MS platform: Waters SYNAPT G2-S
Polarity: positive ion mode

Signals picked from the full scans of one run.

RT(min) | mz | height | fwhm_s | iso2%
0.38 | 170.8670 | 9.0e3 | 8 | -
0.38 | 475.3201 | 9.0e3 | 6 | -
0.38 | 291.1958 | 8.7e3 | 11 | -
0.38 | 316.7975 | 8.6e3 | 9 | -
0.38 | 737.2305 | 8.6e3 | 14 | -
0.38 | 515.1362 | 8.6e3 | 9 | -
0.38 | 771.5421 | 8.5e3 | 21 | -
0.38 | 438.2664 | 8.5e3 | 12 | -
0.38 | 174.1604 | 8.4e3 | 5 | -
0.38 | 475.1077 | 8.2e3 | 8 | -
0.38 | 307.0989 | 8.2e3 | 10 | -
0.38 | 395.2217 | 8.2e3 | 25 | -
0.38 | 549.1405 | 8.2e3 | 14 | -
0.38 | 769.3993 | 7.9e3 | 8 | -
0.38 | 327.2897 | 7.7e3 | 29 | -
0.38 | 501.1233 | 7.5e3 | 7 | -
0.38 | 715.4788 | 7.4e3 | 9 | -
0.38 | 344.1307 | 7.2e3 | 9 | -
0.38 | 545.2447 | 7.1e3 | 21 | -
0.38 | 583.0530 | 6.9e3 | 18 | -
0.38 | 164.9846 | 6.9e3 | 33 | -
0.38 | 373.2589 | 6.8e3 | 17 | -
0.38 | 362.8393 | 6.7e3 | 5 | -
0.38 | 249.8632 | 6.7e3 | 6 | -
0.38 | 204.8735 | 6.5e3 | 7 | -
0.38 | 238.8324 | 6.5e3 | 72 | -
0.38 | 200.8776 | 6.4e3 | 6 | -
0.38 | 180.8886 | 6.3e3 | 6 | -
0.38 | 287.8901 | 6.2e3 | 4 | -
0.38 | 443.2053 | 6.2e3 | 11 | -
0.38 | 331.1886 | 6.2e3 | 7 | -
0.38 | 378.2092 | 6.1e3 | 26 | -
0.38 | 307.1907 | 6.0e3 | 8 | -
0.38 | 387.2766 | 6.0e3 | 26 | -
0.38 | 162.8778 | 5.9e3 | 4 | -
0.38 | 292.2022 | 5.8e3 | 7 | -
0.38 | 284.2949 | 5.7e3 | 24 | -
0.38 | 384.1957 | 5.5e3 | 20 | -
0.38 | 333.1719 | 5.4e3 | 15 | -
0.38 | 371.1879 | 5.3e3 | 18 | -
